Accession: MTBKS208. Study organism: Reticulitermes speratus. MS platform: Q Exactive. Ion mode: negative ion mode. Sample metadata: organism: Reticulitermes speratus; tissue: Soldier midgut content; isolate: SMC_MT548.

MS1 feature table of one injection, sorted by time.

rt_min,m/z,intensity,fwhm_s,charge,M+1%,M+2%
58.18,350.9100,5.6e4,12,-,-,-
58.18,582.7434,4.4e4,86,-,-,-
58.18,611.7160,4.1e4,14,-,-,-
58.18,532.2865,3.9e4,42,-,-,-
58.22,615.7097,9.4e4,196,-,-,-
58.22,385.0558,5.1e4,298,-,-,-
58.22,465.7850,4.5e4,106,-,-,-
58.25,483.8313,6.4e4,236,-,-,-
58.25,362.9105,3.6e4,112,-,-,-
58.28,352.8527,3.7e5,405,-,-,-
58.28,250.9812,8.8e4,292,-,-,-
58.28,317.9258,5.9e4,290,-,-,-
58.28,236.9290,4.1e4,82,-,-,-
58.39,281.9494,2.6e5,371,-,-,-
58.39,366.9045,1.7e5,344,-,-,-
58.39,440.9229,1.2e5,346,-,-,-
58.42,374.0246,7.2e4,284,-,-,-
58.42,340.9860,6.6e4,296,-,-,-
58.46,557.8316,6.0e5,352,-,-,-
58.46,368.0059,5.5e4,152,-,-,-
58.56,233.9298,6.0e4,314,-,-,-
58.56,306.8584,4.8e4,175,-,-,-
58.60,553.7405,9.8e4,220,1,13,-
58.64,299.9598,4.1e4,171,-,-,-
58.68,500.7829,2.1e5,310,-,-,-
58.68,537.7665,4.8e4,208,-,-,-
58.68,744.6686,4.4e4,21,-,-,-
58.68,574.8215,3.9e4,30,-,-,-
58.71,324.9984,5.7e4,268,-,-,-
58.74,315.8921,6.7e4,253,-,-,-
58.78,512.8342,4.4e4,57,-,-,-
58.81,273.9178,3.6e4,118,-,-,-
58.84,264.0297,6.0e4,390,-,-,-
58.87,336.8578,1.6e5,19,-,-,-
58.87,339.1990,7.5e4,602,-,-,-
58.87,424.9854,5.1e4,160,-,-,-
58.87,350.9100,4.9e4,12,-,-,-
58.87,586.8530,4.6e4,212,-,-,-
58.87,305.8600,4.2e4,34,-,-,-
58.87,482.7878,3.7e4,15,-,-,-
58.95,371.0037,1.0e5,409,-,-,-
58.99,313.9676,1.8e5,424,-,-,-
58.99,355.1001,4.3e4,25,-,-,-
59.03,398.8761,6.0e4,288,-,-,-
59.03,252.9156,5.4e4,344,-,-,-
59.06,327.9547,1.6e5,358,-,-,-
59.06,225.8964,6.7e4,118,-,-,-
59.06,455.7854,5.2e4,145,-,-,-
59.06,277.1440,3.5e4,34,-,-,-
59.17,555.8362,1.4e5,270,-,-,-
59.17,558.8340,1.2e5,330,-,-,-
59.17,571.8837,1.0e5,208,-,-,-
59.21,511.7904,7.5e4,334,-,-,-
59.21,416.8448,3.5e4,21,-,-,-
59.24,543.7796,7.8e4,234,-,-,-
59.24,519.2377,7.2e4,23,-,-,-
59.24,452.0018,6.4e4,268,-,-,-
59.24,509.2089,4.0e4,32,-,-,-
59.28,453.9626,4.1e4,150,-,-,-
